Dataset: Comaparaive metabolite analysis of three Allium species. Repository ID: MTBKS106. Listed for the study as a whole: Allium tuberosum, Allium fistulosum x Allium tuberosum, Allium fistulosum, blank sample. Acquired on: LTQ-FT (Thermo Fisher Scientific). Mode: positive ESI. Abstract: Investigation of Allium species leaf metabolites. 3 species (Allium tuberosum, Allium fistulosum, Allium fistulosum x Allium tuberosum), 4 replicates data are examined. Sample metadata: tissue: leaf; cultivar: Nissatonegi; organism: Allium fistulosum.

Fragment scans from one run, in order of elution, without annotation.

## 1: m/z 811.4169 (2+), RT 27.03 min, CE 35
{"x": [666.1160,679.7858,680.5050,736.5861,737.4979,787.8608,788.5294,793.1650,1164.5452,1165.5479], "rel_int": [15,28,28,100,19,12,9,8,17,11]}

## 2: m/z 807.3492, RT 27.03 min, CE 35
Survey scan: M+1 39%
{"x": [492.3221,523.3226,596.5563,613.1580,644.7103,645.3183,719.2252,760.7786,775.0720,792.6266], "rel_int": [13,7,9,39,28,100,8,11,54,17]}

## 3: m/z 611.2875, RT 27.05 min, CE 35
{"x": [195.1109,366.2117,397.2623,398.2344,399.1732,437.2408,448.1458,449.2030,450.2943,578.3033], "rel_int": [15,12,49,99,18,15,44,100,24,34]}

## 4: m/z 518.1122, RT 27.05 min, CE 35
{"x": [219.1729,283.0496,317.0848,348.1393,356.9249,388.9333,412.0316,445.9913,485.9450], "rel_int": [3,2,4,1,12,3,1,21,100]}

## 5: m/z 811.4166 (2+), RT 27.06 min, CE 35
{"x": [666.0864,679.8420,680.4969,723.1640,736.5527,737.4749,787.8528,788.5889,1164.5679,1165.5947], "rel_int": [11,25,29,9,100,20,11,13,14,11]}

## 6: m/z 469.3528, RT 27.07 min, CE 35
{"x": [307.0810,355.0033,422.9362,425.0210,428.1388,433.1051,451.0751,452.7584,453.9074,459.7268], "rel_int": [23,17,42,51,25,20,51,100,98,17]}

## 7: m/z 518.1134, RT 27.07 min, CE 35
{"x": [219.0681,283.1236,316.9357,348.0729,356.9927,388.9050,412.0218,446.0461,485.9999], "rel_int": [3,2,4,2,12,3,2,22,100]}

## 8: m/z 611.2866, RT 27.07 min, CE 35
{"x": [195.1181,366.2856,397.2142,398.2213,399.2016,437.2126,448.1663,449.1787,450.2542,578.2300], "rel_int": [14,11,39,99,16,12,36,100,15,30]}

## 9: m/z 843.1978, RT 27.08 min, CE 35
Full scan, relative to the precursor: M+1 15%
{"x": [287.0716,463.0569,670.3837,682.3064,695.8364,710.4450,751.5243,768.3875,825.2173,833.5379], "rel_int": [74,100,6,9,8,6,7,8,16,18]}

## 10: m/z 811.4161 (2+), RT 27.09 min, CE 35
{"x": [665.8546,680.0886,680.9385,722.6266,736.3924,737.1757,788.1330,793.6202,1164.5029,1165.4899], "rel_int": [12,81,17,22,100,91,27,12,22,16]}

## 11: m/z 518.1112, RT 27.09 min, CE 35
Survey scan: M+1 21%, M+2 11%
{"x": [219.1934,283.0903,317.0735,348.0486,357.0187,388.9254,446.0419,485.9955], "rel_int": [3,3,4,2,13,2,20,100]}

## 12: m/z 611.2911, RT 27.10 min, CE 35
{"x": [195.0914,366.2341,397.2392,398.2296,399.1887,437.1701,448.1841,449.1944,450.3239,578.2574], "rel_int": [13,10,39,99,17,12,43,100,20,33]}

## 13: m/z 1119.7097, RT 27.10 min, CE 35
{"x": [413.4468,575.1238,739.1456,905.0930,957.6799,975.2152,1010.4622,1071.3040,1086.8940], "rel_int": [7,26,27,41,33,17,43,10,100]}

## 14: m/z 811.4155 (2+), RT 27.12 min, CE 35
{"x": [666.0225,680.0849,681.0724,723.1172,736.5975,737.4783,788.1173,1065.5250,1164.5609,1165.5415], "rel_int": [12,46,9,8,100,15,19,8,16,11]}

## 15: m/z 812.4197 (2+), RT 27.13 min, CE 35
{"x": [666.9758,680.8235,723.4792,736.8577,737.5904,789.0195,794.1436,802.6293,1165.5239,1166.5500], "rel_int": [13,71,16,56,100,29,14,10,11,18]}

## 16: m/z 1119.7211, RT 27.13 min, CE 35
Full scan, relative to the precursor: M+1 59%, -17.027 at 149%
{"x": [510.5202,794.2381,819.9978,913.6233,957.4791,965.5974,1012.3894,1032.6433,1085.9720,1095.4896], "rel_int": [25,7,11,18,17,32,100,34,24,14]}

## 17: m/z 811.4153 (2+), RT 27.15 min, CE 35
{"x": [665.8575,680.1105,681.1859,723.1041,736.6044,737.4965,787.8956,788.7105,1164.5349,1165.5598], "rel_int": [8,50,10,10,100,19,12,9,16,9]}

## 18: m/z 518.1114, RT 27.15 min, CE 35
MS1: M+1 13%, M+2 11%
{"x": [219.1309,283.1863,316.9816,348.1594,356.9673,388.8495,446.0872,485.9450], "rel_int": [3,2,3,1,13,4,19,100]}

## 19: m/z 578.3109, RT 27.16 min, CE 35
{"x": [307.2253,367.2626,457.5004,490.9620,520.8642,549.3937,556.5040,559.9194,568.8518,569.5568], "rel_int": [7,4,6,3,18,100,7,14,12,53]}

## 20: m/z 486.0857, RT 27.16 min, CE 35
{"x": [161.9222,179.0285,202.1001,219.0699,283.0488,308.1175,348.1547,357.0781,410.9230,413.0483], "rel_int": [5,10,12,100,10,8,23,58,14,7]}

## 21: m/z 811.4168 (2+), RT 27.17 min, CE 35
{"x": [666.0342,680.0917,681.0090,722.6494,736.5497,737.4413,788.1467,793.6212,1164.5410,1165.5404], "rel_int": [13,47,9,13,100,17,16,8,12,9]}

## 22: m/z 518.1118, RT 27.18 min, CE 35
{"x": [219.2114,283.0887,316.9907,348.2533,356.8568,389.0284,412.0175,446.0178,486.0027,501.0585], "rel_int": [3,2,3,2,11,4,1,23,100,1]}

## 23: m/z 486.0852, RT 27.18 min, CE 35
{"x": [161.9835,179.1657,202.1306,219.1438,283.0777,308.0745,348.1772,356.8711,410.9128,413.1363], "rel_int": [5,9,14,100,9,8,25,64,15,6]}

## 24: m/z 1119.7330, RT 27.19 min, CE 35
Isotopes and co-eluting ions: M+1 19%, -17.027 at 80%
{"x": [335.3602,365.2572,603.0365,768.1041,916.8043,965.7778,1012.6759,1033.9427,1102.3472,1104.8889], "rel_int": [16,15,19,21,100,14,50,50,24,30]}

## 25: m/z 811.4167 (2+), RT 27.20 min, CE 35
{"x": [665.8056,666.6621,679.8164,680.5347,722.6964,736.5831,737.5211,788.0943,1164.5415,1165.5217], "rel_int": [11,8,23,28,15,100,21,19,16,12]}

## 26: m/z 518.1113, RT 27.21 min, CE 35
{"x": [219.1496,283.0226,317.0689,348.1959,356.9445,388.8939,446.0002,485.9695,500.8600,503.0753], "rel_int": [3,2,3,2,11,3,24,100,3,1]}

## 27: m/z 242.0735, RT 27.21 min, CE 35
{"x": [185.1173,196.8382,197.9469,200.1674,201.0854,203.9258,212.1982,214.0912,221.9176,224.2027], "rel_int": [32,72,40,37,37,43,29,37,100,88]}

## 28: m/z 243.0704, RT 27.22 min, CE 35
{"x": [147.1254,179.1499,187.8710,202.0838,205.2511,215.1212,221.9276,223.0165,225.1357,235.1642], "rel_int": [11,6,8,6,5,13,100,30,51,8]}

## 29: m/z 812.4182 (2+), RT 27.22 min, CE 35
{"x": [680.2056,681.0302,736.7434,737.3436,737.9600,788.8904,789.4906,794.0285,1165.6049,1166.6124], "rel_int": [28,77,62,100,74,30,20,16,19,22]}

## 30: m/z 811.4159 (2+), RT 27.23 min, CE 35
{"x": [666.1252,680.0985,722.6420,736.3193,737.0544,787.8459,788.5407,793.2537,1164.5923,1165.5435], "rel_int": [20,83,17,60,100,16,17,13,23,15]}

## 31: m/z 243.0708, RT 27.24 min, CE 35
{"x": [88.0930,102.1281,127.1609,186.9415,201.1879,201.8869,222.0540,225.1264,230.9593,235.1368], "rel_int": [33,20,17,30,22,50,97,100,48,37]}

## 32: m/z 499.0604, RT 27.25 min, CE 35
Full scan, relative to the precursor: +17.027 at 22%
{"x": [145.1242,153.1389,195.0216,197.1096,214.9192,285.0247,409.0433,458.0683,480.5021,481.2263], "rel_int": [2,2,8,3,10,25,100,2,2,3]}

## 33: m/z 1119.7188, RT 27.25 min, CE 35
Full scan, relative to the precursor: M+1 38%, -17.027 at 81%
{"x": [652.1702,656.4694,666.3130,682.5349,818.9708,982.3301,1045.0525,1075.5193,1088.6116,1100.9905], "rel_int": [16,8,10,21,16,14,17,100,92,31]}

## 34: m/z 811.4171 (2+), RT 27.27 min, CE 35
{"x": [666.0742,680.1035,681.1109,736.3120,737.0453,787.8160,788.5834,793.1378,1164.5679,1165.5671], "rel_int": [15,70,14,77,100,14,14,13,20,20]}

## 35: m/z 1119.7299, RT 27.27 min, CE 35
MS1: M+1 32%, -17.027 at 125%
{"x": [735.9971,957.9259,967.3724,988.0305,1029.2898,1070.0913,1074.6138,1082.7988,1089.3345,1104.2064], "rel_int": [36,21,20,20,43,16,24,39,38,100]}

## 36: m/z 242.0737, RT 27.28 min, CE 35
{"x": [107.0451,146.1337,149.0962,169.0964,201.0239,204.1238,205.9763,222.0754,224.1445,232.1410], "rel_int": [18,15,22,18,100,23,19,80,69,20]}

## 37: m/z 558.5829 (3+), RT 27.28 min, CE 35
{"x": [456.4146,462.4142,465.6484,471.6948,503.4125,509.3994,546.7493,547.3857,583.3769,706.9464], "rel_int": [12,75,12,100,19,10,20,6,4,4]}

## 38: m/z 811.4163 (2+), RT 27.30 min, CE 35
{"x": [666.0495,680.0898,681.0547,722.6299,736.5957,737.5163,787.8489,788.6257,1164.5486,1165.5237], "rel_int": [13,51,9,15,100,17,12,10,19,11]}

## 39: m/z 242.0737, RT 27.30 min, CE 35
{"x": [94.9791,97.0507,157.1257,168.1511,171.2155,181.9801,200.8602,204.1322,214.1268,224.2220], "rel_int": [19,20,25,30,34,26,100,37,24,98]}

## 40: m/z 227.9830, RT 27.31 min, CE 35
{"x": [116.1524,182.0884,186.9747,204.9044,207.1223,209.1778,210.0958,210.9927,212.0276,213.1878], "rel_int": [7,6,100,7,17,16,23,34,48,6]}

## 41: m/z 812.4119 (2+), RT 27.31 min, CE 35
{"x": [680.2526,681.0466,723.2803,736.7294,737.5453,788.8362,789.5887,794.2195,1165.5653,1166.6038], "rel_int": [22,41,16,30,100,17,11,12,10,16]}

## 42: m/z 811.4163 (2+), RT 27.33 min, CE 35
{"x": [666.0665,679.8161,680.4998,722.6501,736.2868,736.9206,737.5262,788.1638,793.1470,1164.5144], "rel_int": [24,43,55,22,100,89,27,36,16,29]}

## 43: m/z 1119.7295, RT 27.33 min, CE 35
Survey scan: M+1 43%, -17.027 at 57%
{"x": [375.2140,828.9650,840.6438,999.6224,1091.4081,1101.5302], "rel_int": [12,100,45,8,27,79]}

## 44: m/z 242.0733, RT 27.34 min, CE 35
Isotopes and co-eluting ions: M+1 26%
{"x": [172.1572,201.0082,204.0841,205.9911,211.8799,214.0779,221.2196,222.0811,224.1300,232.7417], "rel_int": [32,87,81,53,54,49,81,100,44,67]}

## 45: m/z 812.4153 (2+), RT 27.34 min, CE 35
{"x": [667.0970,680.2612,681.0058,723.5330,736.7306,737.5050,788.8397,794.1682,1165.5156,1166.5236], "rel_int": [10,21,41,12,34,100,17,9,10,14]}

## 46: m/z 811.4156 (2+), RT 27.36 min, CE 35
{"x": [666.1019,680.1367,681.0612,722.7225,736.6084,737.5424,788.0620,793.2318,1164.5591,1165.6046], "rel_int": [14,58,10,17,100,26,21,9,19,12]}

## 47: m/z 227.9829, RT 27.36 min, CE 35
{"x": [88.0792,116.0958,133.0612,182.0258,186.9678,206.9209,210.2167,211.0763,212.0740,213.1446], "rel_int": [7,9,6,9,100,10,21,49,56,8]}

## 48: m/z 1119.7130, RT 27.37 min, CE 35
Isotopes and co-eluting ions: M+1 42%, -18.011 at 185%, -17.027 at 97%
{"x": [569.3342,669.4299,864.1857,876.1281,944.2524,948.8041,983.9141,1008.1396,1046.3108], "rel_int": [27,19,54,32,22,30,41,100,18]}

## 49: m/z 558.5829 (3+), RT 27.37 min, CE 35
{"x": [456.4274,462.3898,465.8401,471.6981,503.4632,509.3973,537.4356,543.8696,546.4680,547.2667], "rel_int": [13,85,11,100,17,10,4,4,12,18]}

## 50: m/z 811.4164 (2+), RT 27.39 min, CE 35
{"x": [666.1077,680.1455,681.1155,722.6581,736.6318,737.5648,788.0715,1065.4196,1164.5388,1165.5720], "rel_int": [13,46,9,11,100,15,15,7,14,9]}

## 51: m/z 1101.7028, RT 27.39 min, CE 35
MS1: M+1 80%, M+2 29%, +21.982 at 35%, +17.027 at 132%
{"x": [339.2161,485.2894,486.2734,607.2356,647.3387,648.3925,665.2631,666.3221,1044.4908,1084.6006], "rel_int": [9,27,20,11,30,25,86,100,24,40]}

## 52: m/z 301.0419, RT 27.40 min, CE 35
{"x": [137.1026,147.0361,179.0905,210.1777,210.8035,236.9681,243.0842,255.1690,259.8411,283.1877], "rel_int": [44,17,28,14,100,30,13,17,22,14]}

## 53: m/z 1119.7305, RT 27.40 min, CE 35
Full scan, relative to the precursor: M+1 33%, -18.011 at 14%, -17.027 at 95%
{"x": [496.9000,757.2841,761.3888,770.8428,778.3453,809.8960,871.3282,956.9413,1037.2727,1045.6824], "rel_int": [17,37,18,40,42,7,22,27,73,100]}

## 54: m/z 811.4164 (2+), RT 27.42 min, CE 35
{"x": [666.0184,680.1113,681.0805,722.6900,736.3683,737.0443,787.9231,788.5692,1164.5105,1165.5155], "rel_int": [20,88,13,25,100,93,16,19,27,17]}

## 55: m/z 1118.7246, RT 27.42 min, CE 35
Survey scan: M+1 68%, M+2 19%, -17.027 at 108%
{"x": [810.3851,879.1339,894.3014,933.0269,984.9058,1010.1250,1079.4684,1093.8936,1094.5227,1099.5591], "rel_int": [100,28,57,29,35,48,55,28,24,87]}

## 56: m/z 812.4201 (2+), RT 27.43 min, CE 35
{"x": [666.9436,680.3718,681.0594,723.6064,736.7242,737.4998,789.0815,802.7054,1165.5955,1166.5857], "rel_int": [10,25,34,13,32,100,23,11,11,14]}

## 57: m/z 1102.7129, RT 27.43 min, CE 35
{"x": [485.2136,486.2945,647.2748,648.4224,665.2274,666.2643,892.4790,971.5311,1044.4893,1084.6080], "rel_int": [16,23,18,33,65,100,13,10,26,44]}

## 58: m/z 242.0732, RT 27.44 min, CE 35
{"x": [130.0443,149.1553,167.9517,198.0736,201.0019,206.2519,210.1380,214.0425,223.1578,224.0772], "rel_int": [34,28,31,35,49,39,44,100,40,97]}

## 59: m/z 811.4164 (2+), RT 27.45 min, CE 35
{"x": [665.8255,666.4549,679.8401,680.5541,723.1486,736.5779,737.5059,788.0713,1164.5610,1165.5853], "rel_int": [9,10,33,32,10,100,21,22,14,12]}

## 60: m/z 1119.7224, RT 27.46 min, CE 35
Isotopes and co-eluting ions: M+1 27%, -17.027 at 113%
{"x": [495.3720,692.0626,777.3831,925.2430,945.0437,955.9088,1073.8867,1099.6558,1100.5801,1105.2716], "rel_int": [21,68,23,17,51,21,29,92,44,100]}

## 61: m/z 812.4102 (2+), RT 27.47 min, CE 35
{"x": [666.7535,680.2330,681.0203,723.6614,736.6775,737.5232,788.7751,789.4769,1165.5098,1166.5367], "rel_int": [12,20,40,14,33,100,15,12,9,14]}

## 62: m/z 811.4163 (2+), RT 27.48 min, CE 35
{"x": [666.0520,680.0363,680.9964,722.3801,736.5435,737.5462,788.1270,793.1900,1164.6121,1165.5884], "rel_int": [13,52,12,9,100,21,16,9,17,9]}

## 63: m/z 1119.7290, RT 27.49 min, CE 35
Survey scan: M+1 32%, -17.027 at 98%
{"x": [364.9364,439.2556,503.3573,505.2747,756.2657,957.3872,1087.1653,1091.0847], "rel_int": [14,14,22,25,19,100,67,30]}

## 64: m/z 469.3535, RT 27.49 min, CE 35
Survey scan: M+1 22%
{"x": [396.9454,413.1115,422.8689,425.0649,426.0675,440.4492,451.0096,453.0510,453.9645,454.8476], "rel_int": [5,5,100,13,6,5,14,19,6,6]}

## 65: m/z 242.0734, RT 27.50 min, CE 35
{"x": [109.0904,193.1719,199.1766,200.9991,206.2567,214.0664,219.1717,221.1325,224.1319,228.0667], "rel_int": [29,20,20,89,28,69,20,52,100,32]}

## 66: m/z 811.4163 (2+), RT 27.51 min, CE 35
{"x": [666.0571,680.1033,681.0353,722.6113,736.5998,737.4789,788.0950,1065.5038,1164.5657,1165.5197], "rel_int": [13,45,9,14,100,18,20,8,17,12]}

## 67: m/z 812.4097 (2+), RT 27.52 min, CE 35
{"x": [667.0563,680.2043,680.9506,723.3254,728.5984,736.7716,737.5454,788.9236,1165.5768,1166.5569], "rel_int": [11,21,45,15,7,40,100,20,10,15]}

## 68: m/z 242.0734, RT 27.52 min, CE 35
{"x": [130.1628,131.1142,185.9177,187.1452,199.0699,200.9881,204.0944,210.2588,214.1568,224.0982], "rel_int": [17,21,24,19,30,86,49,28,76,100]}

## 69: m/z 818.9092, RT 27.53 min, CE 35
{"x": [665.9057,680.0283,687.8244,722.9780,736.5925,744.1896,777.7889,778.5812,786.6027,801.0898], "rel_int": [20,63,12,12,77,12,26,21,100,23]}

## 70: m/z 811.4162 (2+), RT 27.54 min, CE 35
{"x": [666.0438,679.8096,680.5151,736.5823,737.5427,787.8063,788.5806,1065.4491,1164.5054,1165.5221], "rel_int": [11,24,28,100,20,8,13,8,16,10]}

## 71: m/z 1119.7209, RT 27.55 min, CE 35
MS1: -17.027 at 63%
{"x": [777.8397,921.6448,971.8894,990.3604,1029.2157,1037.1920,1064.8539,1077.6012], "rel_int": [17,10,100,27,17,50,6,19]}

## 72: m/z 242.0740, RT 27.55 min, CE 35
{"x": [102.0294,157.0695,196.7644,204.1416,211.7589,213.9682,220.1476,221.1978,223.1542,224.1428], "rel_int": [17,66,18,47,25,61,18,100,47,87]}

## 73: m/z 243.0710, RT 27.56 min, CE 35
{"x": [101.9425,139.1288,153.1149,187.2249,201.9725,205.0184,219.7740,224.9861,234.0219,234.7545], "rel_int": [15,16,18,27,42,38,17,100,27,13]}

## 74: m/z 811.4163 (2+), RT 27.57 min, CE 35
{"x": [666.1016,680.1243,681.0723,722.5894,736.6239,737.5095,788.1514,1065.4624,1164.4949,1165.5480], "rel_int": [17,59,8,14,100,26,17,8,15,12]}

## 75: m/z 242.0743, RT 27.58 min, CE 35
{"x": [130.0187,147.9841,166.0235,197.2112,199.0346,200.9854,204.2390,224.1053,227.9028,234.1425], "rel_int": [9,14,7,19,7,18,32,100,15,10]}

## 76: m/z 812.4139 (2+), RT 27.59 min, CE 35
{"x": [667.0775,680.3232,681.0885,723.6111,737.1644,738.0178,789.1062,802.7355,1165.5740,1166.5217], "rel_int": [11,25,35,15,100,34,22,15,11,14]}

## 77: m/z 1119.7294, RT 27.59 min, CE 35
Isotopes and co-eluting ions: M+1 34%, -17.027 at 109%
{"x": [648.6287,667.0555,893.3474,916.7302,1068.2092,1073.8590,1091.9656,1101.2042,1101.8231], "rel_int": [21,34,35,14,17,100,42,22,22]}

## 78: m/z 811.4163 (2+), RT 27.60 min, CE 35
{"x": [666.5211,680.1046,681.0304,722.6408,736.5839,737.5269,788.0881,793.1878,1164.5404,1165.5190], "rel_int": [8,45,9,12,100,12,16,8,16,9]}

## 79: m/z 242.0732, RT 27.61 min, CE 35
{"x": [94.0123,145.9875,200.9684,204.1237,214.0405,223.2342,224.1786,225.1102,230.0375,234.2413], "rel_int": [13,19,73,30,46,14,100,16,18,16]}

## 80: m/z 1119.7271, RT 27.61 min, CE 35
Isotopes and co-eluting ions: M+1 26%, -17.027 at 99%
{"x": [610.4963,683.2314,744.9138,775.5052,810.5349,941.4019,1045.4777,1059.5610,1081.6428,1084.0774], "rel_int": [33,15,14,5,44,11,8,25,20,100]}

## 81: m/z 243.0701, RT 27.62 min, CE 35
{"x": [83.1104,145.1517,169.0385,185.0616,187.1591,195.1047,202.0475,215.0121,225.1631,235.0257], "rel_int": [15,14,20,21,17,14,98,18,100,18]}

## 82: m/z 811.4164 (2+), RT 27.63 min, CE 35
{"x": [666.0350,680.0800,680.9946,723.1712,736.5810,737.4625,788.1291,1065.4998,1164.6606,1165.5732], "rel_int": [10,52,9,8,100,19,18,10,15,9]}

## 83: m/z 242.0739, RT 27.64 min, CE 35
{"x": [168.0703,196.0596,198.1066,200.9678,204.0612,205.9772,214.1773,224.2226,226.0604,227.1084], "rel_int": [16,23,20,100,48,39,18,81,15,35]}

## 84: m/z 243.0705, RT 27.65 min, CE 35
{"x": [173.1107,184.9969,199.2225,201.8469,215.1129,216.0362,222.1844,225.1086,226.1856,227.1055], "rel_int": [9,10,17,76,29,13,21,100,13,16]}

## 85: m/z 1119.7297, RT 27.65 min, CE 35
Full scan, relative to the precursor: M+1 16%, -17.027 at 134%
{"x": [437.0106,444.2767,543.6761,665.1276,796.4037,933.5879,1062.4600,1070.7195,1071.7137,1089.1587], "rel_int": [21,38,100,24,22,78,33,14,91,26]}

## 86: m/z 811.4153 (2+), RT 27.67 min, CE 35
{"x": [666.1030,679.8489,680.5630,722.6055,736.5836,737.4781,787.8243,788.5023,1164.5439,1165.6000], "rel_int": [14,30,31,14,100,20,10,13,20,10]}

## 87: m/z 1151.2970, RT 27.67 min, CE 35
{"x": [404.2035,610.5768,714.8925,771.0750,902.0798,909.8502,967.9701,982.9186,1120.2913,1130.4998], "rel_int": [20,37,55,46,34,62,34,44,100,13]}

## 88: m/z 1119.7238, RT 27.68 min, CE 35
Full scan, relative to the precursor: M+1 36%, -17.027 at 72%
{"x": [699.3655,822.3678,917.5243,944.9161,1039.4204], "rel_int": [11,100,45,27,64]}

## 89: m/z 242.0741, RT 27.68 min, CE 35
{"x": [157.0121,170.1122,193.9802,201.0785,213.2211,214.0574,221.1807,223.2447,224.2640,226.1698], "rel_int": [42,40,32,100,40,39,47,45,80,44]}

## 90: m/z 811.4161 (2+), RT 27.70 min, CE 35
{"x": [666.0935,680.1044,681.0018,722.6371,736.3150,737.0258,788.0648,793.2158,1164.5386,1165.5270], "rel_int": [20,92,16,23,89,100,26,14,27,17]}

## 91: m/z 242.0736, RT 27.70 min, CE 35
{"x": [140.1073,172.2078,181.8838,186.0094,196.2194,201.0723,203.9388,206.1336,214.1474,224.1034], "rel_int": [15,12,12,29,17,100,39,17,49,39]}

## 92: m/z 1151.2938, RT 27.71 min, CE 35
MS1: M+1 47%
{"x": [479.1846,686.2735,692.7170,853.2028,1011.4690,1111.7944,1132.1597], "rel_int": [30,54,45,38,13,100,35]}

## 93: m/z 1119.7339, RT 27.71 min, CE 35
{"x": [437.1547,438.8148,775.7720,834.9644,837.6000,1030.7582,1092.8813,1101.7097,1104.6913,1105.6733], "rel_int": [36,21,17,20,26,23,100,18,58,53]}

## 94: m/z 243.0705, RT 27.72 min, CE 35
{"x": [146.9740,153.1789,169.1687,172.9437,197.1788,200.1140,202.0416,222.1951,224.9853,235.1320], "rel_int": [27,33,36,45,62,45,82,53,100,32]}

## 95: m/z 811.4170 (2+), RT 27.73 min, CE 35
{"x": [665.7403,680.0985,680.9767,722.6307,736.6140,737.5397,788.1223,1065.4329,1164.5149,1165.5167], "rel_int": [7,43,9,11,100,16,18,7,17,9]}

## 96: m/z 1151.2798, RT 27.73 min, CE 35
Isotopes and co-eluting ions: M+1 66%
{"x": [465.4556,482.2599,519.9548,688.1186,825.9847,876.1703,923.7646,988.8770,1048.2224,1105.2192], "rel_int": [42,27,79,13,25,68,61,74,100,39]}

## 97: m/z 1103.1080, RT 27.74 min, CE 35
{"x": [665.3139,666.4056,893.5616,971.2698,980.5161,981.5297,1020.0955,1044.3816,1057.8517,1076.9714], "rel_int": [58,84,35,42,62,23,45,30,100,65]}

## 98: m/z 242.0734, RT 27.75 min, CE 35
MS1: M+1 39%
{"x": [157.1725,177.9650,185.7811,198.0007,201.0591,204.0572,206.1521,219.2153,223.1420,224.0771], "rel_int": [29,14,14,13,100,36,22,21,17,92]}

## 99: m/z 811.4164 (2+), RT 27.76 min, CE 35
{"x": [666.0997,680.0887,681.0630,722.6260,736.3509,737.0884,788.0936,793.2319,1164.4822,1165.5271], "rel_int": [20,71,12,18,100,81,28,12,23,13]}

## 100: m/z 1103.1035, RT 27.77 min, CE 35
{"x": [648.2703,665.3556,666.4021,893.5123,971.1698,980.4982,1044.3726,1057.8661,1076.8474,1084.4941], "rel_int": [28,72,100,46,32,56,40,97,61,43]}

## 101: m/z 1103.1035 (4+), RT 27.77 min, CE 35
{"x": [1057.9895,1137.6484,1172.5695,1190.4146,1234.0925,1240.0784,1282.8400,1331.9718,1369.6201,1412.3981], "rel_int": [82,61,43,57,46,75,85,77,100,86]}

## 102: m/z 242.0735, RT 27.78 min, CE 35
{"x": [167.9541,168.9416,173.1970,195.9568,201.0979,204.1103,206.0448,212.0739,214.2518,220.9370], "rel_int": [32,29,44,55,52,100,31,61,61,40]}

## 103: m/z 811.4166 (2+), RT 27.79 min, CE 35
{"x": [666.0800,680.0966,681.0707,722.6456,736.6057,737.5627,788.1387,1065.4520,1164.5536,1165.5620], "rel_int": [12,52,8,13,100,17,18,8,16,9]}

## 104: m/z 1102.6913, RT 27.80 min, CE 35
{"x": [485.3739,486.2506,647.2702,648.4398,665.2542,666.2207,892.3723,971.0769,1076.6073,1084.4990], "rel_int": [34,21,26,28,100,94,21,18,19,47]}

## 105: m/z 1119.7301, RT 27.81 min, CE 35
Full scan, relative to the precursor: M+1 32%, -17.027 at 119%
{"x": [387.0887,416.1537,578.4102,664.3191,945.0161,980.7451,1048.9064,1059.4639,1099.6859,1110.1785], "rel_int": [45,23,100,35,20,66,57,71,99,96]}

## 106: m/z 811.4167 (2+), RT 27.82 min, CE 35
{"x": [665.7847,666.4986,680.0912,680.9676,722.6320,736.3126,737.0400,788.1206,1164.5166,1165.5153], "rel_int": [13,17,80,16,22,91,100,28,29,19]}

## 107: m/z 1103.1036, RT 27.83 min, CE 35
{"x": [665.3413,666.3848,822.4575,893.3879,971.1782,980.4694,1019.9573,1057.7725,1076.9897,1084.6965], "rel_int": [32,41,32,25,21,46,23,100,48,22]}

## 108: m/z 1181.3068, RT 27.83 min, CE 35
{"x": [529.0500,530.2404,563.3550,600.1561,691.4962,713.5042,878.5886,976.1182,988.8383,1162.9624], "rel_int": [100,59,58,67,97,55,54,78,64,84]}

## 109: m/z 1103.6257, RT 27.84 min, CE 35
{"x": [822.6991,823.5869,971.3303,980.5256,981.5891,1020.3174,1057.9706,1058.6725,1077.0173,1077.7841], "rel_int": [39,37,55,55,48,65,100,88,61,43]}

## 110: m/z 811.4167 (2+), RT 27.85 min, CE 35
{"x": [665.8746,679.8141,680.5258,722.6567,736.3532,737.0540,788.0679,801.6761,1164.5449,1165.5233], "rel_int": [14,40,45,24,100,86,29,12,29,14]}

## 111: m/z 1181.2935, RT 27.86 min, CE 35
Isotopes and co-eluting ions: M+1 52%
{"x": [427.1693,470.0101,478.2429,503.2759,729.2186,822.6100,899.3933,1147.4703,1162.8005,1163.6434], "rel_int": [86,30,35,35,31,58,28,50,100,38]}

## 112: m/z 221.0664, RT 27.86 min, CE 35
{"x": [165.1163,174.9184,176.9907,179.1508,193.0676,195.0298,200.1422,203.1654,204.9536,212.0964], "rel_int": [10,72,100,17,58,16,72,49,26,11]}

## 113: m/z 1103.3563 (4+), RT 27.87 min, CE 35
{"x": [1057.9746,1137.7438,1172.7554,1190.6248,1234.0106,1240.1272,1283.1744,1332.0323,1369.6635,1412.2617], "rel_int": [40,36,55,50,39,45,98,60,100,42]}

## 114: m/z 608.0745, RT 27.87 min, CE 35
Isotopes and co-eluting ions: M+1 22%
{"x": [363.3021,364.3214,395.2075,396.2426,397.2708,441.9495,448.1631,589.5090,590.1708,592.2301], "rel_int": [8,3,100,23,2,6,4,2,6,2]}

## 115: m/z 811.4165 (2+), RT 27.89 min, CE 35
{"x": [666.0224,679.8478,680.6218,736.3113,737.0303,788.1170,793.6140,1065.4260,1164.5135,1165.4813], "rel_int": [20,51,45,76,100,31,15,14,29,16]}

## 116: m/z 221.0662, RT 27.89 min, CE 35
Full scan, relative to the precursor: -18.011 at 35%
{"x": [175.0840,176.9993,179.1810,190.9570,193.1201,195.0922,199.9408,203.1087,205.0368,210.8002], "rel_int": [37,100,15,6,34,9,19,15,12,9]}

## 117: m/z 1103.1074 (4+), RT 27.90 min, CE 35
{"x": [1057.9242,1137.6227,1172.7062,1190.4082,1233.9851,1239.9110,1282.6624,1331.7832,1369.4734,1412.1429], "rel_int": [70,39,56,52,37,56,100,79,94,88]}

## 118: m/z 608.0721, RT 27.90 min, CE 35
{"x": [363.1738,364.2750,395.1860,396.2163,397.2481,441.9987,448.2647,575.6528,590.1353,592.0543], "rel_int": [7,3,100,23,2,3,3,2,6,2]}
